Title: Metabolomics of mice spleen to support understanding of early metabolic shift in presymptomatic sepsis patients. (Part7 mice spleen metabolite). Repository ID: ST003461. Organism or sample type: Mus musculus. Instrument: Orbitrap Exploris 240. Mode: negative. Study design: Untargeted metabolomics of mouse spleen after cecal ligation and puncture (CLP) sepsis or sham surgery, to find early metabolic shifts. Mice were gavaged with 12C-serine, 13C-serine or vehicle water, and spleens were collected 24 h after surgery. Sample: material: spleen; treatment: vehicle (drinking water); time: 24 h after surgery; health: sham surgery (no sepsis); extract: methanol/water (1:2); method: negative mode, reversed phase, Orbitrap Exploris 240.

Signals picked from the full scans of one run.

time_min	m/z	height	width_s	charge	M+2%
2.11	464.943	7.1e4	4	-	-
2.12	346.880	1.9e5	6	1	-
2.12	201.957	9.0e4	5	-	-
2.12	331.024	7.5e4	3	-	-
2.12	267.944	6.2e4	5	-	-
2.12	99.926	6.2e4	6	-	-
2.12	319.987	5.2e4	4	-	-
2.12	172.947	5.1e4	6	-	-
2.13	262.087	1.2e5	4	-	-
2.13	260.909	7.5e4	8	-	-
2.13	259.910	7.0e4	8	-	-
2.13	264.912	5.2e4	8	-	-
2.14	213.889	3.2e5	9	-	-
2.14	215.886	2.0e5	8	-	-
2.14	223.918	1.9e5	9	-	-
2.14	233.947	1.3e5	9	-	-
2.14	262.910	1.1e5	8	-	-
2.14	169.899	8.5e4	8	-	-
2.14	179.928	7.5e4	8	-	-
2.14	256.911	6.6e4	8	-	-
2.14	334.880	5.7e4	9	-	-
2.15	261.073	9.7e4	4	-	-
2.15	379.877	7.2e4	6	-	-
2.15	225.915	7.0e4	6	-	-
2.15	369.848	5.5e4	6	-	-
2.17	255.822	7.6e4	12	-	-
2.17	368.995	6.8e4	3	-	-
2.17	344.055	6.1e4	4	-	-
2.17	379.023	5.9e4	3	-	-
2.18	116.928	1.9e5	7	-	-
2.18	228.099	9.8e4	4	-	-
2.18	187.109	6.8e4	5	-	-
2.18	389.053	6.6e4	3	-	-
2.19	128.878	5.8e4	8	-	-
2.20	316.036	1.1e5	4	-	-
2.20	126.881	8.8e4	8	-	-
2.20	306.008	8.3e4	4	-	-
2.20	339.838	7.4e4	14	-	-
2.20	256.955	7.2e4	9	-	-
2.20	360.063	6.8e4	3	-	-
2.20	339.989	5.3e4	4	-	-
2.21	362.042	4.1e5	4	1	-
2.21	173.093	3.2e5	4	1	-
2.21	317.044	1.3e5	4	1	84
2.21	488.158	7.7e4	3	-	-
2.21	524.135	7.4e4	3	-	-
2.21	257.819	7.3e4	12	-	-
2.21	345.978	6.8e4	4	-	-
2.21	307.016	5.9e4	3	-	-
2.21	364.990	5.3e4	4	-	-
2.21	396.039	5.1e4	3	-	-
2.26	405.974	7.8e4	5	1	-
2.27	171.947	3.3e5	5	-	-
2.27	116.928	3.1e5	9	-	-
2.27	144.923	2.6e5	6	-	-
2.27	201.957	2.1e5	4	-	-
2.27	157.968	1.3e5	4	-	-
2.27	101.934	1.3e5	7	-	-
2.27	243.968	1.1e5	5	-	-
2.27	115.921	9.9e4	7	-	-
2.27	99.926	9.7e4	7	-	-
2.29	265.890	5.7e4	6	-	-
2.29	352.854	5.3e4	7	-	-
2.30	207.837	4.0e5	5	-	-
2.30	205.840	3.5e5	6	-	-
2.30	209.834	1.3e5	5	-	-
2.30	187.874	1.3e5	7	-	-
2.30	238.875	9.2e4	6	-	-
2.30	293.885	7.9e4	6	-	-
2.30	303.913	6.9e4	7	-	-
2.30	275.919	6.7e4	5	-	-
2.30	252.916	5.6e4	10	-	-
2.30	143.884	5.6e4	6	-	-
2.31	173.926	1.8e5	7	-	-
2.31	119.908	1.4e5	6	-	-
2.31	85.947	1.2e5	6	-	-
2.31	191.020	6.6e4	7	-	-
2.33	158.908	5.9e4	11	-	-
2.34	451.905	4.0e5	4	1	-
2.34	132.868	3.8e5	4	-	-
2.34	282.937	3.4e5	4	-	-
2.34	134.865	3.3e5	4	-	-
2.34	293.975	3.2e5	4	-	-
2.34	160.842	3.0e5	4	-	-
2.34	385.983	2.8e5	3	-	-
2.34	162.839	2.8e5	4	-	-
2.34	352.022	2.8e5	3	-	-
2.34	248.976	2.7e5	4	-	-
2.34	272.909	2.7e5	4	-	-
2.34	510.005	2.5e5	3	-	-
2.34	155.874	2.5e5	4	-	-
2.34	283.946	2.5e5	3	-	-
2.34	348.859	2.4e5	27	-	-
2.34	304.869	2.2e5	26	1	-
2.34	360.953	2.2e5	4	-	-
2.34	273.917	2.2e5	2	-	-
2.34	301.982	2.1e5	3	-	-
2.34	463.999	1.9e5	3	1	-
2.34	233.953	1.8e5	3	-	-
2.34	274.906	1.8e5	4	-	-
